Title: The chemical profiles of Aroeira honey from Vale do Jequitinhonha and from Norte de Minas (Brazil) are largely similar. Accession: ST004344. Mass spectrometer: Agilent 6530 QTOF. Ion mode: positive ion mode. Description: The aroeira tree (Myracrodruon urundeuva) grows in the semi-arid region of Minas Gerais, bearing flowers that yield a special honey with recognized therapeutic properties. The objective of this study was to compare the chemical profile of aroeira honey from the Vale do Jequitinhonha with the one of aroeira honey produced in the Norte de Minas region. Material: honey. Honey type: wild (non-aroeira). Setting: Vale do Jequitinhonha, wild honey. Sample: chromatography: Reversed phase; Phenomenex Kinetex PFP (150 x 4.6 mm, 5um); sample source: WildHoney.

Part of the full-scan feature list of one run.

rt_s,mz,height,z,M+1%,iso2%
620,289.126,1.1e3,-,-,-
620,265.025,1.5e3,-,-,-
620,186.151,1.3e3,-,-,-
620,471.154,9.9e2,-,-,-
621,109.029,2.4e3,-,-,-
621,435.186,1.4e3,-,-,-
621,333.163,3.7e3,-,-,-
621,256.098,1.8e3,-,-,-
621,127.039,1.5e3,-,-,-
621,196.095,1.5e3,-,-,-
622,304.191,1.7e3,-,-,-
622,335.107,1.5e3,-,-,-
622,531.209,1.3e3,-,-,-
622,170.998,1.2e3,-,-,-
622,343.174,1.2e3,-,-,-
622,152.904,1.2e3,-,-,-
622,359.169,1.2e3,-,-,-
622,144.102,1.1e3,-,-,-
622,273.130,1.1e3,-,-,-
622,283.109,3.2e3,-,-,-
623,241.944,2.8e3,-,-,-
623,119.086,1.9e3,-,-,-
623,425.211,1.2e3,-,-,-
623,109.077,1.5e3,-,-,-
623,158.096,1.0e3,-,-,-
624,204.140,1.3e3,-,-,-
624,131.086,1.0e3,-,-,-
624,245.081,1.6e3,-,-,-
624,303.145,1.6e3,-,-,-
624,579.296,1.3e3,-,-,-
624,305.103,1.2e3,-,-,-
624,161.132,1.0e3,-,-,-
624,167.106,1.0e3,-,-,-
624,250.143,9.8e2,-,-,-
625,123.081,2.9e3,-,-,-
625,261.127,2.1e3,-,-,-
625,150.121,1.6e3,-,-,-
625,148.076,1.3e3,-,-,-
625,163.119,1.2e3,-,-,-
625,363.119,1.1e3,-,-,-
625,316.160,1.1e3,-,-,-
625,243.942,1.0e3,-,-,-
625,122.133,1.0e3,-,-,-
625,520.335,1.6e3,-,-,-
625,279.163,1.5e3,-,-,-
625,325.272,1.3e3,-,-,-
625,234.149,1.3e3,-,-,-
625,165.128,1.2e3,-,-,-
625,137.062,1.1e3,-,-,-
626,287.111,1.8e3,-,-,-
626,943.990,1.6e3,-,-,-
626,388.131,1.4e3,-,-,-
626,313.176,1.2e3,-,-,-
626,503.307,1.2e3,-,-,-
626,257.133,1.1e3,-,-,-
626,137.059,1.1e3,-,-,-
626,277.181,1.1e3,-,-,-
626,195.034,3.5e3,-,-,-
626,373.150,2.1e3,-,-,-
626,116.976,1.6e3,-,-,-
626,303.180,1.3e3,-,-,-
626,441.299,1.0e3,2,87,-
627,329.173,3.8e3,-,-,-
627,225.148,3.2e3,-,-,-
627,297.241,2.9e3,1,17,-
627,315.157,2.9e3,-,-,-
627,121.101,2.3e3,-,-,-
627,219.059,2.1e3,-,-,-
627,229.016,2.1e3,-,-,-
627,312.166,2.0e3,-,-,-
627,235.027,1.9e3,-,-,-
627,387.135,1.8e3,-,-,-
627,371.160,1.7e3,-,-,-
627,124.992,1.6e3,-,-,-
627,261.044,1.3e3,-,-,-
627,137.965,1.2e3,-,-,-
627,311.022,1.1e3,-,-,-
627,279.071,1.1e3,-,-,-
627,139.075,1.1e3,-,-,-
627,407.223,1.1e3,-,-,-
627,163.115,9.8e2,-,-,-
627,347.121,2.5e3,-,-,-
627,197.067,2.0e3,-,-,-
627,145.101,1.6e3,-,-,-
627,317.120,1.6e3,-,-,-
627,293.125,1.4e3,-,-,-
627,241.044,1.0e3,-,-,-
628,147.117,3.6e3,-,-,-
628,309.103,3.1e3,-,-,-
628,200.061,2.4e3,-,-,-
628,197.072,2.1e3,-,-,-
628,138.090,2.0e3,-,-,-
628,151.076,1.9e3,-,-,-
628,171.117,1.8e3,-,-,-
628,131.086,1.5e3,-,-,-
628,125.060,1.4e3,-,-,-
628,345.154,1.3e3,-,-,-
628,328.143,1.2e3,-,-,-
628,437.186,1.1e3,-,-,-
628,184.082,1.0e3,-,-,-
